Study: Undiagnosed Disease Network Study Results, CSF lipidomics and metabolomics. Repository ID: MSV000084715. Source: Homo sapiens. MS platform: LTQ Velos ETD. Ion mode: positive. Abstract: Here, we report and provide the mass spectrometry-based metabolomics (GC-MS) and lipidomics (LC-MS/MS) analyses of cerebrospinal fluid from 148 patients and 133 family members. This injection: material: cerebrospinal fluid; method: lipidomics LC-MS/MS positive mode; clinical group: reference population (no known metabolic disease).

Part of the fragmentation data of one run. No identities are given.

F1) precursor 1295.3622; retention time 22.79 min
    281.049, 13%
    282.041, 4%
    325.043, 5%
    340.995, 21%
    342.939, 7%
    355.034, 44%
    355.999, 21%
    357.055, 15%
    371.031, 6%
    429.097, 60%
    430.061, 27%
    431.157, 15%
    445.205, 8%
    503.006, 22%
    504.218, 15%
    505.190, 11%
    576.798, 4%
    1244.473, 7%
    1259.465, 15%
    1260.656, 91%
    1261.438, 100%

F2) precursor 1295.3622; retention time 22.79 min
    280.992, 6%
    341.090, 6%
    355.125, 27%
    356.112, 9%
    429.026, 28%
    430.042, 14%
    445.132, 8%
    503.102, 15%
    504.164, 13%
    577.038, 6%
    1243.796, 6%
    1258.319, 11%
    1259.988, 100%

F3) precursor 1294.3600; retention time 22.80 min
    280.943, 15%
    324.897, 6%
    341.032, 19%
    354.991, 67%
    371.041, 8%
    428.963, 61%
    445.089, 9%
    502.969, 41%
    577.075, 7%
    1242.811, 10%
    1256.993, 8%
    1257.703, 15%
    1258.553, 42%
    1259.270, 100%

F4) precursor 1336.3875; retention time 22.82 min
    463.012, 75%
    685.411, 66%
    831.623, 47%
    970.869, 28%
    985.426, 85%
    994.613, 42%
    1073.513, 47%
    1248.887, 47%
    1318.774, 100%
    1319.558, 30%

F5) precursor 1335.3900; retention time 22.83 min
    653.029, 9%
    667.135, 14%
    672.184, 11%
    890.307, 22%
    891.175, 27%
    993.636, 7%
    1025.291, 8%
    1039.234, 24%
    1046.660, 28%
    1084.778, 48%
    1161.529, 39%
    1173.207, 18%
    1181.992, 32%
    1218.010, 29%
    1219.107, 6%
    1219.805, 13%
    1247.131, 100%
    1264.639, 21%
    1275.831, 5%
    1283.732, 10%
    1298.985, 16%
    1299.736, 6%

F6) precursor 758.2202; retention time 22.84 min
    147.066, 27%
    149.045, 41%
    207.032, 14%
    221.084, 46%
    225.043, 19%
    239.095, 8%
    266.998, 8%
    281.051, 100%
    285.010, 7%
    299.062, 41%
    326.966, 15%
    341.018, 67%
    344.977, 10%
    355.070, 36%
    359.029, 31%
    400.986, 5%
    415.037, 49%
    429.088, 14%
    475.003, 6%

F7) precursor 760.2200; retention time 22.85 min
    147.065, 31%
    149.045, 57%
    207.032, 16%
    221.084, 48%
    223.080, 14%
    225.043, 21%
    281.051, 100%
    282.051, 35%
    283.048, 42%
    299.062, 36%
    301.059, 17%
    341.018, 58%
    342.018, 28%
    343.015, 48%
    355.070, 29%
    356.071, 16%
    357.067, 23%
    359.028, 22%
    361.026, 20%
    415.037, 27%
    416.037, 17%
    417.035, 33%

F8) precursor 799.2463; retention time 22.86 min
    184.073, 100%
    586.547, 4%

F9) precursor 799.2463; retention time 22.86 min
    184.027, 100%
    295.040, 4%
    547.258, 16%
    739.599, 10%
    781.742, 25%

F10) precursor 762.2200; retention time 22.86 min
    281.041, 61%
    282.080, 46%
    283.047, 93%
    284.030, 22%
    284.943, 26%
    300.005, 9%
    343.031, 17%
    357.084, 9%
    359.148, 9%
    429.150, 10%
    430.060, 15%
    431.118, 62%
    432.151, 38%
    433.102, 33%
    503.082, 12%
    504.116, 29%
    505.102, 88%
    506.109, 65%
    507.121, 100%
    638.638, 14%
    744.473, 9%
    745.268, 11%

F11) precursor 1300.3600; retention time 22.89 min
    273.821, 87%
    359.832, 95%
    475.407, 90%
    519.340, 83%
    652.934, 100%
    871.845, 87%
    904.415, 94%

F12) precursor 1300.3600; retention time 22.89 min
    355.087, 22%
    430.888, 27%
    1264.202, 20%
    1265.283, 100%

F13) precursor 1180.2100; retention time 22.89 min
    954.965, 6%
    968.094, 5%
    969.057, 10%
    1042.381, 10%
    1043.234, 26%
    1057.099, 12%
    1072.580, 7%
    1073.332, 9%
    1121.565, 4%
    1122.856, 5%
    1130.511, 20%
    1131.220, 56%
    1143.617, 5%
    1144.661, 9%
    1145.279, 54%
    1146.546, 5%
    1147.210, 11%
    1163.017, 100%

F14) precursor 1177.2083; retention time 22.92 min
    744.954, 4%
    819.048, 5%
    847.048, 4%
    879.069, 7%
    967.182, 7%
    1040.444, 9%
    1041.131, 32%
    1055.099, 11%
    1062.976, 5%
    1070.674, 6%
    1071.471, 6%
    1129.118, 51%
    1130.955, 8%
    1142.077, 15%
    1143.140, 51%
    1145.083, 11%
    1161.175, 100%
    1162.958, 5%
    1163.635, 5%

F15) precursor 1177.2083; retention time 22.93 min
    743.013, 4%
    941.751, 4%
    952.046, 7%
    966.019, 6%
    1040.083, 32%
    1054.174, 18%
    1069.906, 26%
    1126.773, 5%
    1128.024, 40%
    1141.311, 11%
    1142.184, 24%
    1144.080, 30%
    1159.976, 100%

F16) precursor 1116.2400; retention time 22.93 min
    237.090, 8%
    354.894, 5%
    429.075, 6%
    503.031, 6%
    630.674, 5%
    817.126, 8%
    891.012, 14%
    905.163, 17%
    939.813, 9%
    979.152, 38%
    993.039, 68%
    1009.103, 13%
    1027.805, 11%
    1056.623, 6%
    1058.632, 7%
    1067.005, 100%
    1074.972, 12%
    1076.129, 8%
    1080.964, 25%
    1083.126, 43%
    1097.854, 6%
    1099.062, 72%

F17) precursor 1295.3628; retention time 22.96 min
    281.026, 20%
    312.932, 8%
    341.013, 5%
    342.116, 4%
    354.995, 35%
    355.990, 9%
    356.990, 4%
    417.130, 6%
    429.103, 39%
    430.166, 8%
    503.123, 16%
    505.046, 17%
    650.496, 5%
    1238.557, 10%
    1258.756, 6%
    1259.815, 14%
    1261.091, 100%
    1278.265, 8%

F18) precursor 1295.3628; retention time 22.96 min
    281.088, 6%
    285.114, 14%
    324.713, 11%
    341.111, 8%
    355.108, 39%
    356.171, 5%
    360.116, 7%
    370.164, 8%
    370.999, 6%
    429.091, 31%
    430.090, 24%
    503.236, 7%
    504.035, 5%
    519.168, 8%
    1022.150, 6%
    1098.598, 8%
    1102.235, 8%
    1243.516, 6%
    1244.245, 10%
    1257.053, 6%
    1260.077, 100%
    1275.569, 6%

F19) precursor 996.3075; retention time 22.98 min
    147.065, 7%
    149.045, 12%
    207.032, 6%
    221.084, 5%
    223.064, 10%
    225.043, 9%
    266.999, 33%
    281.051, 41%
    285.009, 32%
    299.062, 17%
    341.018, 61%
    355.070, 100%
    359.028, 24%
    415.037, 5%
    429.088, 9%

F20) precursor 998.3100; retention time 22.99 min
    147.066, 12%
    149.045, 17%
    223.064, 15%
    225.043, 12%
    266.999, 49%
    267.999, 12%
    268.996, 13%
    281.051, 59%
    282.050, 16%
    283.049, 12%
    285.010, 44%
    286.009, 15%
    299.061, 20%
    341.017, 64%
    342.018, 22%
    343.015, 24%
    355.070, 100%
    356.070, 54%
    357.067, 48%
    359.028, 25%
    360.028, 11%
    361.024, 11%

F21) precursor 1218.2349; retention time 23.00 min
    355.257, 16%
    573.257, 57%
    759.291, 55%
    850.431, 24%
    873.701, 21%
    949.926, 25%
    954.857, 19%
    984.002, 21%
    1030.566, 14%
    1081.349, 18%
    1128.687, 24%
    1130.111, 28%
    1143.776, 19%
    1157.961, 14%
    1159.793, 41%
    1173.884, 16%
    1176.013, 16%
    1176.851, 26%
    1180.439, 15%
    1181.714, 15%
    1182.746, 45%
    1199.411, 100%

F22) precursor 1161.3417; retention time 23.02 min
    268.200, 17%
    281.058, 7%
    341.028, 19%
    346.665, 12%
    355.091, 27%
    356.050, 18%
    357.171, 17%
    371.147, 20%
    429.021, 29%
    430.155, 28%
    431.068, 16%
    683.489, 14%
    818.546, 10%
    832.379, 9%
    1097.298, 14%
    1101.893, 8%
    1105.236, 12%
    1112.257, 31%
    1113.173, 100%
    1116.337, 10%
    1125.864, 16%
    1127.346, 61%

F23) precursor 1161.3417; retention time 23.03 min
    281.093, 7%
    283.091, 5%
    341.037, 9%
    342.009, 16%
    355.097, 27%
    356.108, 13%
    372.110, 16%
    419.012, 8%
    429.281, 84%
    430.125, 39%
    503.084, 10%
    504.101, 7%
    577.996, 21%
    651.198, 10%
    804.934, 8%
    851.735, 8%
    1091.491, 5%
    1103.203, 11%
    1110.830, 38%
    1111.607, 89%
    1112.249, 100%
    1126.390, 53%

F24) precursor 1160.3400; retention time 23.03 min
    265.089, 6%
    281.054, 19%
    341.058, 20%
    355.043, 32%
    358.939, 7%
    371.049, 6%
    429.068, 78%
    503.084, 33%
    519.161, 5%
    576.999, 8%
    838.611, 6%
    873.120, 7%
    1071.942, 4%
    1094.429, 5%
    1095.284, 9%
    1100.649, 7%
    1109.972, 18%
    1110.638, 20%
    1111.277, 100%
    1125.241, 38%
    1128.972, 5%
    1135.927, 5%

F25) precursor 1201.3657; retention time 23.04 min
    429.145, 19%
    503.192, 53%
    549.040, 22%
    593.427, 40%
    673.121, 12%
    824.482, 34%
    835.657, 18%
    837.597, 21%
    842.913, 21%
    864.612, 11%
    906.331, 25%
    978.741, 51%
    1091.410, 17%
    1113.038, 38%
    1114.101, 100%
    1120.822, 48%
    1142.765, 8%
    1143.864, 20%
    1164.813, 51%
    1166.483, 9%
    1183.768, 16%
    1184.680, 11%

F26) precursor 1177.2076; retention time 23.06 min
    453.436, 20%
    508.195, 22%
    509.271, 47%
    651.573, 66%
    858.882, 65%
    1055.396, 95%
    1068.721, 43%
    1071.042, 89%
    1089.160, 56%
    1090.071, 42%
    1129.241, 76%
    1141.594, 30%
    1145.214, 95%
    1159.673, 35%
    1167.342, 100%

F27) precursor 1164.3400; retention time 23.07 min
    237.090, 14%
    283.085, 10%
    301.072, 12%
    344.121, 14%
    348.706, 22%
    356.100, 23%
    357.241, 13%
    359.094, 13%
    371.163, 14%
    429.175, 12%
    431.223, 35%
    432.198, 17%
    433.344, 11%
    446.144, 15%
    448.310, 10%
    503.212, 12%
    504.110, 12%
    837.660, 13%
    1114.065, 14%
    1115.273, 100%
    1126.747, 13%
    1129.637, 29%

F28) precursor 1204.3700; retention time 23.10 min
    558.286, 22%
    838.685, 20%
    958.711, 27%
    982.457, 37%
    1042.197, 48%
    1046.958, 22%
    1066.176, 28%
    1069.308, 27%
    1088.709, 100%
    1115.118, 26%
    1116.021, 77%
    1119.708, 29%
    1141.639, 81%
    1145.247, 29%
    1151.334, 22%
    1152.091, 35%
    1155.313, 19%
    1156.838, 33%
    1168.980, 23%
    1186.089, 46%
    1186.742, 34%
    1187.392, 22%

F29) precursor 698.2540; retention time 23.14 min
    147.066, 22%
    149.045, 33%
    207.032, 31%
    221.084, 100%
    225.043, 41%
    239.095, 19%
    281.051, 43%
    295.103, 29%
    299.061, 17%
    355.070, 9%
    369.122, 12%

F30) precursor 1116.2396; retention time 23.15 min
    905.279, 12%
    906.169, 16%
    920.310, 19%
    954.347, 9%
    979.338, 9%
    980.044, 40%
    993.615, 26%
    994.223, 32%
    1009.101, 26%
    1010.093, 89%
    1029.004, 9%
    1059.438, 9%
    1067.201, 20%
    1068.245, 97%
    1074.729, 20%
    1075.973, 15%
    1076.794, 8%
    1081.500, 31%
    1082.168, 100%
    1084.185, 29%
    1099.158, 10%
    1100.125, 73%

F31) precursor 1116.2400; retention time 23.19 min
    697.163, 6%
    905.047, 15%
    919.070, 10%
    979.082, 9%
    993.049, 71%
    1000.784, 8%
    1009.161, 100%
    1027.907, 23%
    1031.529, 7%
    1056.718, 6%
    1057.935, 8%
    1058.708, 9%
    1066.972, 36%
    1074.791, 11%
    1075.648, 8%
    1076.834, 17%
    1078.826, 5%
    1080.461, 15%
    1081.255, 31%
    1083.005, 12%
    1097.673, 12%
    1098.998, 41%

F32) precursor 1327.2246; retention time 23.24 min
    401.165, 5%
    1025.257, 11%
    1027.735, 7%
    1100.201, 6%
    1100.969, 21%
    1114.263, 6%
    1115.126, 19%
    1131.146, 12%
    1188.980, 81%
    1202.960, 32%
    1204.169, 7%
    1204.969, 27%
    1220.326, 8%
    1221.082, 27%
    1267.636, 8%
    1270.469, 5%
    1275.834, 6%
    1277.033, 100%
    1291.936, 12%
    1293.032, 76%
    1309.716, 8%
    1310.687, 9%

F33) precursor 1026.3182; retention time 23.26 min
    237.047, 12%
    755.153, 5%
    976.615, 25%
    977.221, 100%

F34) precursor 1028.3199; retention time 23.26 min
    163.060, 5%
    207.069, 5%
    223.064, 4%
    237.079, 100%
    238.080, 24%
    239.076, 15%
    311.098, 6%

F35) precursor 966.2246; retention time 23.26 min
    147.066, 39%
    149.045, 64%
    207.032, 15%
    221.084, 71%
    225.043, 17%
    239.095, 15%
    266.999, 6%
    281.051, 27%
    285.010, 6%
    299.062, 11%
    326.966, 6%
    341.018, 14%
    355.070, 9%
    359.028, 6%
    400.985, 20%
    415.037, 7%
    460.952, 34%
    475.003, 11%
    534.970, 50%
    594.937, 61%
    608.989, 9%
    668.956, 100%

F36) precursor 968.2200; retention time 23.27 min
    147.065, 56%
    149.045, 81%
    207.032, 14%
    221.084, 93%
    222.084, 18%
    225.043, 20%
    239.095, 18%
    281.051, 26%
    400.983, 14%
    402.984, 13%
    460.951, 20%
    461.952, 14%
    462.950, 23%
    534.969, 26%
    535.971, 19%
    536.968, 36%
    594.936, 23%
    595.937, 22%
    596.935, 55%
    668.955, 25%
    669.957, 40%
    670.954, 100%

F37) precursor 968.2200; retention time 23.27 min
    847.144, 13%
    934.426, 18%
    935.192, 100%
    950.561, 12%
    951.219, 47%

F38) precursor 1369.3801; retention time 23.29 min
    324.862, 14%
    341.086, 20%
    342.114, 11%
    343.206, 11%
    355.040, 62%
    356.014, 23%
    371.148, 9%
    372.252, 9%
    372.970, 9%
    418.778, 6%
    429.089, 67%
    430.178, 33%
    431.159, 26%
    445.043, 6%
    503.121, 20%
    504.084, 12%
    505.051, 13%
    519.139, 6%
    1319.314, 18%
    1333.724, 51%
    1334.852, 92%
    1335.470, 100%

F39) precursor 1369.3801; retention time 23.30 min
    281.027, 5%
    325.072, 16%
    325.988, 4%
    341.095, 18%
    355.032, 45%
    356.045, 22%
    371.118, 9%
    429.069, 67%
    430.110, 27%
    445.166, 12%
    446.050, 4%
    503.185, 23%
    504.161, 26%
    873.565, 5%
    1316.884, 8%
    1332.254, 13%
    1333.051, 28%
    1333.846, 100%
    1334.467, 88%

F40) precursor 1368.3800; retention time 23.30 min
    281.154, 8%
    341.095, 11%
    354.973, 46%
    371.137, 10%
    429.063, 52%
    503.088, 38%
    577.004, 4%
    651.204, 4%
    799.030, 6%
    1331.645, 28%
    1332.585, 23%
    1333.315, 100%

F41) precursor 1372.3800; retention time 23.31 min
    281.215, 6%
    326.020, 6%
    340.987, 6%
    342.074, 5%
    355.051, 16%
    356.137, 6%
    357.060, 15%
    371.236, 6%
    429.042, 31%
    430.138, 18%
    431.092, 15%
    432.086, 8%
    433.174, 8%
    446.125, 5%
    503.219, 9%
    504.250, 7%
    505.110, 10%
    520.237, 5%
    1115.069, 7%
    1335.326, 14%
    1336.361, 60%
    1337.141, 100%

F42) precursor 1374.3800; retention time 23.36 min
    91.067, 73%
    94.955, 78%
    122.077, 76%
    130.128, 82%
    174.905, 84%
    177.976, 74%
    198.983, 92%
    320.843, 97%
    442.422, 90%
    479.584, 89%
    591.564, 76%
    634.265, 100%
    668.933, 81%
    689.776, 78%
    826.828, 88%
    841.784, 87%
    937.315, 99%
    1001.721, 74%
    1070.463, 84%
    1073.206, 86%
    1090.213, 83%
    1182.993, 78%

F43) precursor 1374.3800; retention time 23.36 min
    343.002, 14%
    355.192, 14%
    356.081, 20%
    356.986, 24%
    431.151, 30%
    507.011, 13%
    1336.849, 14%
    1337.945, 55%
    1339.211, 100%

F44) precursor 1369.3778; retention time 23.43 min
    326.882, 11%
    341.141, 19%
    342.166, 9%
    355.018, 30%
    357.153, 14%
    429.194, 74%
    430.162, 21%
    431.086, 31%
    446.094, 17%
    447.234, 10%
    503.232, 41%
    504.154, 37%
    505.168, 10%
    1106.005, 9%
    1113.293, 17%
    1253.549, 9%
    1321.034, 10%
    1333.068, 10%
    1333.932, 30%
    1334.723, 95%
    1335.331, 100%
    1336.163, 13%

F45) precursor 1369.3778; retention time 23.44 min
    281.035, 8%
    297.242, 4%
    326.927, 5%
    340.874, 12%
    342.240, 8%
    355.095, 30%
    356.176, 12%
    371.344, 6%
    429.147, 42%
    430.670, 6%
    503.245, 5%
    504.262, 11%
    799.800, 7%
    1095.688, 5%
    1316.387, 5%
    1317.920, 5%
    1332.072, 6%
    1333.335, 35%
    1334.201, 100%

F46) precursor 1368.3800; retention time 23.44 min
    281.048, 8%
    325.051, 8%
    341.296, 18%
    355.091, 26%
    358.867, 5%
    371.175, 9%
    429.101, 49%
    445.131, 6%
    502.978, 16%
    577.097, 8%
    1064.463, 6%
    1115.053, 5%
    1330.964, 5%
    1332.043, 19%
    1333.180, 100%
    1350.365, 17%
    1351.537, 4%
    1352.236, 5%

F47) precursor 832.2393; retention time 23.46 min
    147.066, 15%
    149.045, 23%
    207.032, 9%
    221.084, 50%
    225.043, 13%
    239.095, 9%
    266.999, 16%
    281.051, 55%
    285.010, 15%
    299.062, 22%
    326.966, 8%
    341.018, 30%
    344.977, 5%
    355.070, 100%
    359.029, 12%
    400.985, 14%
    415.037, 24%
    429.089, 6%

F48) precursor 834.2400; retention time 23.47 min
    147.066, 26%
    149.045, 43%
    221.084, 76%
    222.085, 19%
    223.081, 19%
    225.043, 19%
    239.095, 15%
    266.999, 19%
    281.051, 71%
    282.051, 25%
    283.048, 27%
    285.009, 19%
    299.062, 26%
    341.017, 31%
    342.018, 14%
    343.016, 20%
    355.070, 100%
    356.070, 49%
    357.067, 69%
    359.028, 14%
    415.037, 17%
    417.035, 21%

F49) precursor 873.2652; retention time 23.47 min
    585.863, 49%
    617.688, 38%
    618.700, 25%
    666.471, 30%
    701.554, 57%
    731.786, 48%
    758.822, 52%
    763.636, 40%
    787.624, 29%
    797.794, 20%
    813.641, 52%
    814.567, 39%
    816.001, 29%
    830.145, 29%
    835.670, 32%
    837.449, 100%
    838.764, 95%
    842.796, 26%
    845.731, 28%
    854.729, 23%
    855.764, 81%
    856.576, 71%

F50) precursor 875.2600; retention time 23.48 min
    184.085, 31%
    280.993, 15%
    282.044, 31%
    336.325, 25%
    355.303, 27%
    429.047, 18%
    518.405, 15%
    550.516, 29%
    583.298, 19%
    633.379, 16%
    637.233, 43%
    656.397, 45%
    814.652, 10%
    815.682, 35%
    816.558, 100%
    824.610, 12%
    833.780, 45%
    836.905, 15%
    840.656, 23%
    852.192, 37%
    857.637, 78%

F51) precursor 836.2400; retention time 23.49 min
    147.066, 28%
    149.045, 41%
    221.084, 61%
    222.085, 22%
    223.081, 36%
    225.043, 13%
    281.051, 48%
    282.051, 32%
    283.048, 43%
    285.009, 14%
    287.006, 14%
    299.062, 17%
    301.059, 21%
    341.017, 17%
    342.018, 18%
    343.015, 30%
    355.070, 60%
    356.070, 51%
    357.067, 100%
    358.067, 37%
    359.065, 24%
    417.035, 26%

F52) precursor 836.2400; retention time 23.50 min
    266.973, 8%
    268.964, 8%
    281.048, 18%
    282.027, 13%
    283.031, 19%
    285.004, 5%
    343.049, 5%
    355.054, 55%
    356.062, 46%
    357.051, 100%
    358.049, 36%
    359.090, 26%
    429.082, 5%
    431.103, 12%
    432.086, 6%
    433.147, 8%
    504.156, 5%
    505.185, 17%
    506.094, 10%
    507.091, 12%
    581.120, 5%
    819.198, 9%

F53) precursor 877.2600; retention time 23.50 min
    310.206, 45%
    354.818, 53%
    400.949, 25%
    461.047, 46%
    535.150, 24%
    594.883, 28%
    736.699, 30%
    770.500, 25%
    788.890, 28%
    790.839, 37%
    792.164, 20%
    817.503, 40%
    819.597, 25%
    836.285, 22%
    838.749, 15%
    839.542, 100%
    841.119, 70%
    848.475, 44%
    859.486, 35%
    868.380, 68%

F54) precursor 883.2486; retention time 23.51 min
    464.446, 12%
    478.338, 7%
    584.475, 11%
    613.068, 7%
    702.350, 12%
    706.550, 8%
    707.399, 6%
    793.776, 7%
    798.643, 8%
    821.652, 17%
    822.737, 100%
    823.686, 55%
    824.677, 31%
    825.830, 14%
    844.953, 10%
    845.797, 10%
    846.740, 7%
    847.753, 13%
    852.248, 7%
    857.165, 14%
    864.745, 20%
    865.560, 30%

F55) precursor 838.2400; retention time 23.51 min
    147.066, 24%
    149.045, 34%
    221.084, 41%
    222.084, 32%
    223.081, 46%
    281.051, 25%
    282.051, 29%
    283.048, 47%
    284.048, 28%
    285.046, 21%
    301.059, 23%
    343.016, 25%
    345.011, 24%
    355.070, 34%
    356.069, 32%
    357.067, 100%
    358.068, 64%
    359.065, 66%
    417.034, 20%
    419.032, 23%
    654.614, 40%
    778.602, 20%

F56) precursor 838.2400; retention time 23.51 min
    268.983, 11%
    281.041, 11%
    282.075, 10%
    283.052, 31%
    284.019, 11%
    284.970, 13%
    355.045, 30%
    356.043, 35%
    357.028, 100%
    358.048, 76%
    359.022, 72%
    360.021, 24%
    361.118, 11%
    431.096, 12%
    432.136, 9%
    433.124, 13%
    505.051, 8%
    506.109, 10%
    507.128, 16%
    778.616, 51%
    779.603, 23%
    821.181, 17%

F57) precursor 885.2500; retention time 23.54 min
    226.943, 14%
    464.408, 16%
    490.323, 21%
    492.235, 53%
    493.416, 21%
    506.262, 24%
    552.220, 27%
    612.520, 11%
    657.666, 19%
    661.347, 16%
    693.555, 11%
    765.656, 11%
    825.635, 21%
    826.689, 56%
    835.178, 20%
    848.716, 99%
    849.782, 100%
    850.751, 35%
    852.588, 23%
    866.700, 13%
    867.799, 11%
    868.774, 21%

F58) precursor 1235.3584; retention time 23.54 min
    266.993, 5%
    343.095, 5%
    355.089, 22%
    356.044, 7%
    429.103, 41%
    430.153, 18%
    430.955, 8%
    446.079, 4%
    503.001, 17%
    504.204, 9%
    505.230, 11%
    979.047, 5%
    1055.894, 5%
    1177.975, 4%
    1185.045, 14%
    1186.008, 19%
    1187.233, 100%
    1200.181, 12%
    1201.174, 33%
    1214.106, 8%
    1219.102, 8%

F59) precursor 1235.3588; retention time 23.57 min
    281.175, 6%
    300.103, 5%
    355.176, 12%
    356.134, 7%
    371.146, 6%
    371.927, 8%
    429.111, 26%
    430.034, 22%
    503.284, 11%
    613.329, 5%
    895.465, 4%
    904.298, 4%
    1168.538, 6%
    1177.889, 7%
    1184.458, 6%
    1186.151, 100%
    1189.973, 5%
    1198.688, 5%
    1200.325, 8%
    1203.309, 7%

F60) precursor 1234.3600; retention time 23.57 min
    281.064, 28%
    341.013, 19%
    355.064, 66%
    359.036, 6%
    428.938, 49%
    503.181, 30%
    736.472, 11%
    799.489, 7%
    815.135, 8%
    829.125, 10%
    872.479, 5%
    903.052, 12%
    1134.604, 5%
    1145.912, 12%
    1166.720, 9%
    1168.306, 7%
    1181.796, 5%
    1183.335, 65%
    1184.746, 100%
    1185.377, 83%
    1197.866, 10%
    1199.249, 28%
